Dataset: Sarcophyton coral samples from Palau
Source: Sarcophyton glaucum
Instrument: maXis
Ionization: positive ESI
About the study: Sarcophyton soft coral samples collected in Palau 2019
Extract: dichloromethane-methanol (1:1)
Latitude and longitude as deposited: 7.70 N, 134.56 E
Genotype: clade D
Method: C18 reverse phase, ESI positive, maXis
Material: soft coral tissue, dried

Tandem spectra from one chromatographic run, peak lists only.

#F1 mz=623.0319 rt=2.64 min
#mz,Height
331.9451,11
393.9642,22
413.9711,12
415.9659,14
455.9836,17
475.9894,20
477.9857,31
540.0044,86
558.0146,27
623.0322,100

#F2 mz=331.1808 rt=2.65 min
#mz,Height
105.0437,86
119.0610,90
131.0616,81
133.0781,78
135.0571,74
145.0789,77
147.0570,71
149.0734,88
161.0749,82
165.0698,100

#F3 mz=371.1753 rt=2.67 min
#mz,Height
173.0367,2
257.1009,2
313.1309,100
314.1339,15
315.1386,2
325.1313,19
326.1357,3
339.1489,3
369.1606,2
371.1748,49

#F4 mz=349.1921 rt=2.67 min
#mz,Height
105.0426,81
119.0606,87
121.0399,65
131.0612,71
135.0572,82
143.0627,65
145.0790,100
157.0803,98
171.0968,85
209.1167,67

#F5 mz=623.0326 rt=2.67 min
#mz,Height
393.9638,16
413.9705,10
415.9675,10
455.9828,14
475.9915,18
477.9859,27
540.0036,81
541.0065,10
558.0153,27
623.0324,100

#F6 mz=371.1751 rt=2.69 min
#mz,Height
313.1307,100
314.1332,16
325.1309,96
326.1345,14
327.1428,9
339.1487,12
341.1636,7
353.1635,7
369.1599,10
371.1749,85

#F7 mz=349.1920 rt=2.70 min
#mz,Height
105.0435,90
121.0396,63
135.0567,68
145.0785,77
149.0380,63
157.0797,100
169.0804,65
171.0970,65
195.0979,63
209.1152,85

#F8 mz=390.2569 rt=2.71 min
#mz,Height
107.0583,61
145.0790,76
159.0978,73
231.1211,94
303.1119,61
327.1841,100
345.1857,61
373.1898,79
388.1764,77
388.2074,69

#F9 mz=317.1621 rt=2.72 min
#mz,Height
105.0429,22
107.0595,19
119.0605,18
131.0619,18
133.0775,23
145.0788,26
157.0804,21
159.0958,21
171.0970,20
317.1619,100

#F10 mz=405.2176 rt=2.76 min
#mz,Height
327.1862,6
345.1578,65
346.1614,13
357.1640,5
371.1763,8
373.1900,100
374.1929,17
387.1747,4
403.2030,24
405.2182,40

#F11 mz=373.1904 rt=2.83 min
#mz,Height
201.0718,6
313.1294,11
314.1334,3
327.1471,4
339.1463,5
341.1605,3
355.1769,3
357.1937,3
371.1758,15
373.1904,100

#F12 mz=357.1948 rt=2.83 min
#mz,Height
107.0581,3
109.0379,2
131.0612,3
133.0785,3
145.0784,4
147.0955,2
339.1806,2
355.1455,7
355.1793,20
357.1946,100

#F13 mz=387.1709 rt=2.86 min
#mz,Height
149.0347,6
203.0503,4
215.0513,100
216.0553,7
247.1164,8
355.1433,30
356.1454,4
357.1530,4
385.1902,38
387.1729,10

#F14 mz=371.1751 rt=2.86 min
#mz,Height
257.1007,9
313.1302,100
314.1329,15
327.1479,19
341.1607,10
353.1632,9
355.1813,10
356.2494,10
369.1619,8
371.1749,81

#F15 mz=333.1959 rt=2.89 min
#mz,Height
105.0433,100
119.0606,97
131.0616,93
135.0570,80
145.0787,96
149.0736,81
157.0800,74
159.0963,75
161.0746,76
177.0713,79

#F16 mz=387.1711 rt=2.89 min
#mz,Height
163.0533,6
215.0511,34
287.1139,4
301.1297,6
327.1464,4
355.1439,12
357.1552,4
371.1768,5
385.1908,100
387.1734,17

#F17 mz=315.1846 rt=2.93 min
#mz,Height
105.0429,87
119.0603,85
131.0615,86
133.0782,98
135.0571,85
143.0626,84
145.0782,100
157.0801,95
161.0753,98
171.0967,85

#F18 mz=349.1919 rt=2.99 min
#mz,Height
93.0422,74
105.0437,100
107.0587,71
119.0608,98
131.0620,72
133.0776,90
135.0572,84
145.0784,96
157.0793,90
159.0956,77

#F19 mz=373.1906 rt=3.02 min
#mz,Height
105.0430,9
160.0644,11
327.1456,13
327.1765,8
329.2016,9
341.1619,15
355.1773,21
357.1938,10
371.1744,99
373.1901,100

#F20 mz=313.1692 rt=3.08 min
#mz,Height
105.0438,87
107.0590,62
119.0606,66
131.0618,66
145.0791,78
147.0581,68
157.0798,100
159.0964,64
161.0751,74
282.2302,68

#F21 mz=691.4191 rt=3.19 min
#mz,Height
313.2029,13
341.1998,46
342.2031,10
355.1790,44
355.2147,17
356.1838,11
357.1949,100
358.1989,27
359.2101,25
375.2061,12

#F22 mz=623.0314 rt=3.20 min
#mz,Height
393.9635,16
413.9700,9
415.9674,12
455.9827,14
475.9898,17
477.9856,28
540.0044,81
541.0082,8
558.0154,24
623.0317,100

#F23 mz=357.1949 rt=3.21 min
#mz,Height
119.0599,4
133.0803,4
145.0781,5
159.0931,4
313.1655,8
313.2000,7
341.1982,8
355.1799,36
355.2190,9
357.1954,100

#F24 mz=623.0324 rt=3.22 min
#mz,Height
331.9431,9
393.9648,16
413.9705,9
415.9668,10
455.9826,14
475.9904,15
477.9856,25
540.0044,71
558.0151,23
623.0322,100

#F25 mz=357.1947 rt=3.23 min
#mz,Height
105.0424,4
135.0586,3
143.0614,3
145.0782,3
157.0783,3
313.2017,4
341.2008,12
355.1780,32
355.2148,5
357.1948,100

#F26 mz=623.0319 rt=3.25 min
#mz,Height
393.9644,16
413.9713,10
415.9670,10
455.9839,14
475.9896,14
477.9853,30
540.0044,79
541.0072,9
558.0152,25
623.0320,100

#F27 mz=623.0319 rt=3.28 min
#mz,Height
393.9638,15
413.9705,9
415.9663,9
455.9820,15
475.9896,17
477.9854,27
540.0036,76
541.0066,9
558.0155,24
623.0320,100

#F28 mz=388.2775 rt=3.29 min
#mz,Height
133.0775,69
287.1138,71
299.1139,100
313.1302,92
327.1428,70
343.1783,88
359.1784,65
371.1770,85
373.1909,68
386.1909,84

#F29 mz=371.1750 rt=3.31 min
#mz,Height
107.0592,2
159.0225,2
187.0535,3
271.0823,2
299.1506,2
325.1670,2
354.1703,2
355.1787,5
369.1588,27
371.1740,100

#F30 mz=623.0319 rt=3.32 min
#mz,Height
393.9635,15
413.9708,9
415.9665,10
455.9826,13
475.9903,14
477.9864,28
540.0038,77
541.0074,9
558.0148,27
623.0323,100

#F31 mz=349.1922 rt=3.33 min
#mz,Height
105.0432,77
107.0590,74
119.0604,77
121.0396,84
133.0773,81
135.0569,100
145.0787,94
157.0794,73
159.0956,90
175.0925,87

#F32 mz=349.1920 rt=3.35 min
#mz,Height
105.0432,90
119.0611,100
121.0404,82
131.0620,84
135.0566,81
147.0583,79
149.0747,85
157.0798,82
159.0956,93
175.0917,85

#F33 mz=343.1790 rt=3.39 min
#mz,Height
119.0599,1
155.0640,1
159.0967,1
341.1974,1
343.1786,100

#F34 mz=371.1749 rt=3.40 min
#mz,Height
107.0597,6
131.0596,6
133.0782,7
188.0255,12
243.1249,6
311.1497,6
313.1659,6
355.1776,9
369.1587,100
371.1758,65

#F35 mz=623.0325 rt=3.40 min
#mz,Height
331.9449,9
393.9641,16
413.9699,11
415.9673,11
455.9832,13
475.9904,16
477.9851,29
540.0042,78
558.0162,24
623.0321,100

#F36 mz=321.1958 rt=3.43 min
#mz,Height
105.0433,16
107.0588,30
109.0749,8
119.0608,10
125.0717,12
133.0777,9
135.0573,8
145.0787,9
153.0695,100
154.0727,8

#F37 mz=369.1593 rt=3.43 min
#mz,Height
119.0617,4
121.0382,3
123.0562,3
133.0767,3
143.0632,4
145.0780,5
157.0788,3
159.0961,3
161.0761,4
369.1592,100

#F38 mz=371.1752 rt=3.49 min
#mz,Height
131.0615,8
133.0796,9
145.0802,9
157.0784,11
297.1298,8
311.1521,13
353.1618,16
355.1778,38
369.1585,19
371.1744,100

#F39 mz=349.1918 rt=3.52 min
#mz,Height
105.0434,91
107.0588,72
119.0608,91
121.0760,100
131.0620,79
133.0777,84
135.0567,75
159.0950,76
161.0750,74
177.0703,87

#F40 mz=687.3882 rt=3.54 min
#mz,Height
283.1552,2
339.1837,1
341.1982,1
353.1632,2
355.1793,20
356.1830,4
357.1950,100
358.1988,14
359.2057,1
373.1914,1

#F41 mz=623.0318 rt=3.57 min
#mz,Height
393.9643,17
413.9715,10
415.9651,11
455.9836,16
475.9890,18
477.9855,30
540.0044,82
541.0049,11
558.0153,26
623.0314,100

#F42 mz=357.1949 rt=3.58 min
#mz,Height
105.0429,3
107.0581,2
119.0595,5
145.0795,3
157.0796,3
159.0962,2
197.1132,2
283.1557,4
355.1796,20
357.1944,100

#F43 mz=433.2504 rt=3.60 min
#mz,Height
299.1865,1
331.1790,1
355.2180,2
373.2271,13
374.2296,4
401.2266,2
402.2262,1
403.2375,1
431.2000,1
433.2505,100

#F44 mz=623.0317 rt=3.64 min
#mz,Height
331.9438,10
393.9642,16
413.9701,12
415.9666,13
455.9830,15
475.9900,17
477.9849,34
540.0042,88
558.0139,27
623.0312,100

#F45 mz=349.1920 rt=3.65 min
#mz,Height
93.0416,68
105.0434,95
119.0607,93
121.0757,69
131.0620,81
133.0775,100
145.0790,96
157.0794,85
159.0951,89
171.0966,70

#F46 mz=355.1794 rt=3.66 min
#mz,Height
93.0406,3
105.0429,3
107.0590,4
145.0790,3
157.0797,4
159.0942,3
175.0907,3
339.1867,3
353.1642,4
355.1794,100

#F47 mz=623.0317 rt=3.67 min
#mz,Height
331.9438,8
393.9639,16
413.9709,11
415.9671,13
455.9822,14
475.9901,17
477.9854,30
540.0042,83
558.0157,27
623.0322,100

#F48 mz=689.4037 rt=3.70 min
#mz,Height
311.1514,8
312.1551,2
325.1673,2
339.1838,2
353.1638,2
355.1797,100
356.1830,22
357.1949,54
358.1985,11
359.2072,3

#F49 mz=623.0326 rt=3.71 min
#mz,Height
393.9637,15
413.9709,9
415.9659,10
455.9837,13
475.9919,15
477.9850,28
540.0043,76
541.0067,9
558.0159,25
623.0316,100

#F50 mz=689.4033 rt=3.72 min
#mz,Height
311.1512,17
339.1839,5
340.1917,5
353.1641,14
354.1674,5
355.1795,66
356.1826,14
357.1951,100
358.1985,20
359.2068,4

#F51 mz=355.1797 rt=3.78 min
#mz,Height
105.0432,5
135.0946,4
145.0781,4
159.0945,4
311.1516,6
313.2008,5
325.1671,4
339.1846,7
353.1633,13
355.1784,100

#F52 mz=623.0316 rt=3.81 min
#mz,Height
393.9634,18
413.9707,12
415.9661,11
455.9812,18
475.9897,18
477.9848,31
540.0037,84
541.0068,9
558.0155,27
623.0316,100

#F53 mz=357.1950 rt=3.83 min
#mz,Height
105.0436,5
119.0600,6
133.0777,6
143.0636,5
145.0786,9
183.0973,5
339.1843,5
341.2001,7
355.1783,52
357.1947,100

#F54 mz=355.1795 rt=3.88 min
#mz,Height
105.0439,8
119.0605,13
133.0766,10
145.0781,9
157.0788,8
161.0762,8
177.0727,13
183.1000,8
353.1622,12
355.1797,100

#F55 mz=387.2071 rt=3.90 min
#mz,Height
124.9965,20
126.0004,1
285.1706,75
286.1742,9
287.1772,1
327.1832,3
355.1792,1
385.1921,2
387.2071,100

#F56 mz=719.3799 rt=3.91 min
#mz,Height
285.1708,14
353.1637,17
354.1718,17
355.1796,35
357.1952,36
359.2109,16
371.1752,34
373.1907,15
387.2070,100
388.2111,22

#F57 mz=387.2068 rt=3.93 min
#mz,Height
124.9963,23
285.1705,76
286.1743,9
287.1766,1
327.1819,5
328.1850,1
353.1673,1
355.1772,1
385.1913,4
387.2066,100

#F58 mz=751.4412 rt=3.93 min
#mz,Height
285.1703,15
286.1745,3
385.1912,7
387.2068,100
388.2105,25
389.1423,13
389.2189,6
391.1387,3
401.2224,3
403.2021,3

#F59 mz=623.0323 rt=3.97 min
#mz,Height
393.9641,14
413.9711,9
415.9662,11
455.9819,13
475.9895,17
477.9857,29
540.0034,84
541.0071,10
558.0140,26
623.0316,100

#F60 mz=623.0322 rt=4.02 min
#mz,Height
331.9439,10
393.9639,19
413.9700,11
415.9659,12
455.9828,17
475.9913,18
477.9852,32
540.0042,88
558.0162,30
623.0316,100

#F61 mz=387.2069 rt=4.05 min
#mz,Height
105.0438,4
124.9961,12
145.0791,4
285.1707,74
286.1741,9
299.1131,7
327.1780,4
355.1808,9
385.1922,15
387.2064,100

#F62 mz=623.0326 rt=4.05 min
#mz,Height
393.9646,18
413.9709,10
415.9661,13
455.9819,14
475.9904,17
477.9857,31
540.0035,81
541.0068,8
558.0144,25
623.0314,100

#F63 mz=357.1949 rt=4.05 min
#mz,Height
93.0410,6
105.0416,9
119.0596,11
133.0785,10
135.0564,6
145.0782,9
159.0967,7
161.0739,7
355.1805,71
357.1941,100

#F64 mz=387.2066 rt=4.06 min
#mz,Height
119.0591,2
124.9962,18
285.1699,78
286.1731,10
287.1791,2
299.1135,6
327.1834,3
355.1769,2
385.1924,6
387.2073,100

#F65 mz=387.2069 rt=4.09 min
#mz,Height
105.0430,2
124.9963,25
147.0947,2
163.0546,2
285.1700,93
286.1733,16
287.1768,2
327.1855,2
385.1897,3
387.2068,100

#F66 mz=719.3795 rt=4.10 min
#mz,Height
202.0429,17
311.1513,34
339.1478,26
343.2154,14
353.1640,23
354.1712,47
355.1769,18
371.1751,100
372.1790,27
387.2072,15

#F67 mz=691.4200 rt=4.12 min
#mz,Height
341.1993,7
343.2155,100
344.2193,22
345.2246,3
355.1794,28
356.1830,23
357.1935,15
371.1759,5
371.2114,19
372.2151,5

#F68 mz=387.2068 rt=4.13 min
#mz,Height
124.9963,16
203.0869,3
273.1329,2
285.1708,43
286.1750,5
327.1821,2
355.1808,4
370.2035,4
385.1909,6
387.2071,100

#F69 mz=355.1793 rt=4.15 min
#mz,Height
119.0617,4
149.0728,3
159.0956,2
177.0715,3
241.1056,3
297.1333,3
327.1512,3
337.1678,3
353.1654,3
355.1797,100

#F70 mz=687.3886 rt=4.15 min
#mz,Height
339.1837,9
341.1990,20
343.2153,11
353.1651,7
355.1794,100
356.1830,21
357.1947,23
358.1996,5
371.1743,11
371.2105,9

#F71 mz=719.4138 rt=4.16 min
#mz,Height
285.1701,10
355.1790,14
357.1947,16
370.2031,20
371.1764,10
371.2112,19
373.2264,12
385.1917,31
387.2072,100
388.2102,22

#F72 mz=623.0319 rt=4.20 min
#mz,Height
331.9438,10
393.9644,16
413.9716,10
415.9667,11
455.9827,13
475.9904,18
477.9855,31
540.0041,76
558.0140,25
623.0313,100

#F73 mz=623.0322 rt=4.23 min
#mz,Height
393.9642,15
413.9712,11
415.9652,11
455.9820,14
475.9897,16
477.9854,28
540.0042,77
541.0065,9
558.0152,24
623.0322,100

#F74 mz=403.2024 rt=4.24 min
#mz,Height
133.0776,9
147.0579,6
249.0953,9
341.2000,13
343.1793,11
371.1730,28
372.1766,6
385.1925,17
401.2213,38
403.2021,100

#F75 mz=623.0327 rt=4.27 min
#mz,Height
331.9439,8
393.9646,15
413.9705,9
415.9676,9
455.9827,14
475.9899,16
477.9849,31
540.0045,79
558.0148,25
623.0320,100

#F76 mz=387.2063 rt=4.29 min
#mz,Height
124.9965,11
133.0778,8
285.1704,46
286.1747,7
325.1676,7
327.1826,7
341.1616,11
355.1762,10
385.1909,38
387.2065,100

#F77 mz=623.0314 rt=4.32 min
#mz,Height
393.9638,21
413.9710,11
415.9670,12
455.9833,17
475.9893,19
477.9861,31
540.0038,87
541.0088,10
558.0154,27
623.0315,100

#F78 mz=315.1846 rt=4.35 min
#mz,Height
93.0420,88
105.0429,89
107.0594,92
119.0606,84
131.0616,86
133.0777,85
145.0788,96
157.0795,100
159.0961,89
183.0976,84

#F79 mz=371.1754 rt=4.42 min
#mz,Height
131.0621,12
145.0797,16
161.0753,21
215.0518,31
231.0836,27
297.1338,25
313.1677,41
327.1831,36
355.1792,35
369.1960,100

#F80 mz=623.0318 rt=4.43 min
#mz,Height
331.9448,9
393.9634,18
413.9716,11
415.9674,12
455.9829,15
475.9893,18
477.9863,34
540.0042,84
558.0153,29
623.0317,100

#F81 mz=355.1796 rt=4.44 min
#mz,Height
119.0611,2
121.0771,3
131.0614,2
145.0783,2
173.0352,3
255.1210,17
256.1254,3
339.1829,5
353.1649,4
355.1790,100

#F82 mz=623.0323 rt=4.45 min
#mz,Height
393.9638,16
413.9696,10
415.9663,10
455.9822,14
475.9895,17
477.9856,30
540.0038,80
541.0072,9
558.0137,26
623.0322,100

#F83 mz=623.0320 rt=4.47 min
#mz,Height
393.9640,15
413.9717,10
415.9654,11
455.9830,12
475.9907,14
477.9857,28
540.0045,81
541.0070,8
558.0159,25
623.0319,100

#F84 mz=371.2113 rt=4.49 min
#mz,Height
119.0602,2
131.0616,1
132.0324,2
133.0771,1
145.0782,2
200.1002,1
297.1346,1
330.2331,1
369.1960,15
371.2111,100

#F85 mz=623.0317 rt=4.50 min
#mz,Height
393.9645,17
413.9693,11
415.9668,11
455.9815,13
475.9904,16
477.9852,28
540.0037,82
541.0048,10
558.0154,29
623.0319,100

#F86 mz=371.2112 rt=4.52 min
#mz,Height
91.0271,2
131.0613,3
132.0300,2
143.0629,2
161.1130,2
200.0985,2
268.2485,2
311.1517,2
369.1946,41
371.2106,100

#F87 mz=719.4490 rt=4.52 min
#mz,Height
355.1789,11
369.1955,44
370.2010,17
371.2107,100
372.2153,20
373.1903,11
373.2251,23
385.2271,15
387.2066,30
403.2379,18

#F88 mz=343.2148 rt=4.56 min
#mz,Height
105.0437,11
119.0603,13
143.0628,8
145.0788,11
147.0942,16
157.0794,9
159.0954,13
171.0976,9
341.1996,100
343.2148,15

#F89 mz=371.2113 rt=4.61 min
#mz,Height
105.0432,2
107.0581,1
133.0786,1
311.1867,2
327.1837,4
340.2526,2
341.1998,8
342.2003,3
369.1956,34
371.2117,100

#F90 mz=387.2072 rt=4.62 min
#mz,Height
219.0825,6
275.1130,9
283.1544,11
327.1830,32
341.1997,100
342.2039,20
355.1801,8
369.1950,8
370.2032,8
387.2064,8

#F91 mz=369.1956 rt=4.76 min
#mz,Height
81.0405,6
105.0424,8
107.0588,8
121.0756,9
133.0780,6
145.0793,8
159.0966,10
171.0965,8
367.1807,7
369.1951,100

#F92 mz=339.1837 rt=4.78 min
#mz,Height
95.0570,2
107.0587,2
109.0384,2
119.0604,2
143.0640,1
149.0726,2
157.0804,2
161.0763,1
171.0978,2
339.1837,100

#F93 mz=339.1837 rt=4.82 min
#mz,Height
81.0400,1
93.0429,2
119.0612,1
121.0759,1
147.0959,1
157.0796,2
159.0948,1
161.0788,1
337.1678,1
339.1838,100

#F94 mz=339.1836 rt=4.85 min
#mz,Height
105.0427,1
118.9923,1
119.0589,1
123.0555,1
131.0604,1
133.0754,1
143.0663,1
159.0969,1
205.0387,1
339.1841,100

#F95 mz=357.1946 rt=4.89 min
#mz,Height
107.0593,44
119.0610,43
131.0627,33
133.0784,37
135.0951,30
145.0808,49
159.0979,35
355.1794,100
355.2158,38
357.1958,91

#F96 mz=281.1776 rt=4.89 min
#mz,Height
105.0431,62
119.0610,47
133.0774,45
149.0752,54
183.0961,52
197.1155,49
211.0954,47
225.1115,58
239.1281,57
281.1779,100

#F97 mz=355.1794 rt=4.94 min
#mz,Height
105.0435,5
107.0586,4
119.0602,4
133.0757,3
145.0789,3
157.0793,4
185.1133,4
337.1694,4
353.2024,5
355.1788,100

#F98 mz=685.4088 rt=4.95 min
#mz,Height
339.1838,4
341.1994,5
355.1791,9
356.1840,2
357.1948,2
369.1956,100
370.1995,24
371.2104,24
372.2142,4
373.1925,2

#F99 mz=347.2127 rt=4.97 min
#mz,Height
105.0435,76
107.0598,97
119.0603,94
131.0621,81
133.0775,89
145.0785,86
147.0942,79
157.0808,96
159.0958,100
177.0722,91

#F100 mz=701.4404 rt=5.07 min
#mz,Height
325.2045,5
339.1841,51
340.1875,10
371.2121,29
372.2152,6
383.2123,7
385.2280,100
386.2313,23
387.2073,7
389.2217,3

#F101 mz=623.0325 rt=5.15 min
#mz,Height
393.9638,16
413.9716,11
415.9669,9
455.9830,16
475.9908,17
477.9856,29
540.0041,80
541.0060,9
558.0162,25
623.0325,100

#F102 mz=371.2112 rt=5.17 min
#mz,Height
91.0281,1
121.0764,2
131.0613,1
133.0773,2
145.0790,2
157.0798,1
165.0724,1
311.1913,1
369.1957,45
371.2111,100

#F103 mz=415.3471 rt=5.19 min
#mz,Height
70.0337,23
113.0455,6
115.0611,100
116.0453,38
133.0740,7
158.0602,7
379.3255,8
380.3111,10
397.3342,6
398.3215,9

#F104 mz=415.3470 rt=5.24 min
#mz,Height
70.0337,30
115.0612,100
116.0450,35
116.0642,8
133.0758,10
353.2006,9
379.3257,10
380.3122,11
397.3365,10
413.2243,11

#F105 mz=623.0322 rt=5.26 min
#mz,Height
393.9637,18
413.9711,11
415.9657,11
455.9824,16
475.9892,17
477.9850,32
540.0039,80
541.0063,8
558.0153,26
623.0312,100

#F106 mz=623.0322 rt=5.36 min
#mz,Height
331.9441,10
393.9639,19
413.9704,10
415.9670,11
455.9821,16
475.9901,19
477.9856,35
540.0035,87
558.0154,29
623.0316,100

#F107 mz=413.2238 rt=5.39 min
#mz,Height
119.0610,3
133.0777,6
157.0824,3
159.0953,3
171.0943,3
197.1153,4
211.1307,3
353.1999,49
354.2027,9
413.2232,100

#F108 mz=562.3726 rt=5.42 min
#mz,Height
86.0676,2
104.0803,53
105.0837,4
132.0785,20
133.0818,1
434.2386,1
562.3726,100

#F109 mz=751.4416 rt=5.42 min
#mz,Height
361.2653,18
369.1967,52
370.2008,28
371.1755,26
385.1928,22
385.2286,30
387.2061,100
388.2092,24
389.1870,18
749.3923,24

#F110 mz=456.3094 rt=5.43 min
#mz,Height
81.0400,7
123.0921,14
168.0489,33
196.1515,24
208.1528,19
250.2030,7
264.2188,19
276.2198,8
332.2852,100
333.2881,23

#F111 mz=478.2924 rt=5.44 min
#mz,Height
136.0498,9
218.1370,10
352.2522,14
354.2677,88
355.2717,17
403.2427,24
404.2517,18
416.2545,23
476.2744,13
478.2927,100

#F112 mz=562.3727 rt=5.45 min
#mz,Height
104.0804,59
105.0825,3
131.0651,4
132.0784,18
147.0950,2
243.1203,2
364.1564,2
373.1509,2
434.2324,5
562.3733,100

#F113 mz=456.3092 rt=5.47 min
#mz,Height
81.0400,17
95.0583,10
109.0752,15
123.0929,16
168.0482,32
196.1511,33
208.1544,25
264.2197,26
332.2844,100
333.2887,28

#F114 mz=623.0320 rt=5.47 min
#mz,Height
331.9440,10
393.9634,17
413.9700,13
415.9668,12
455.9830,15
475.9892,16
477.9854,32
540.0041,82
558.0157,27
623.0320,100

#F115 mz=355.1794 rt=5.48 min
#mz,Height
105.0433,4
129.0451,3
145.0792,4
146.0113,5
149.0764,3
157.0810,5
173.0374,4
215.0529,3
298.1429,12
355.1797,100

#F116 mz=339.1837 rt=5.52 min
#mz,Height
81.0415,3
105.0434,4
107.0593,4
119.0593,4
133.0769,4
135.0934,3
145.0793,4
161.0746,3
173.1147,2
339.1838,100

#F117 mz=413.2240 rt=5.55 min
#mz,Height
104.0805,8
119.0614,4
133.0776,6
145.0782,6
159.0955,5
184.0544,10
353.1998,43
354.2043,8
411.2084,6
413.2235,100

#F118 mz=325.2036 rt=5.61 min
#mz,Height
105.0435,5
107.0586,5
119.0605,4
121.0772,5
141.0003,7
161.0513,4
171.0744,10
180.0791,24
189.0852,14
325.2030,100
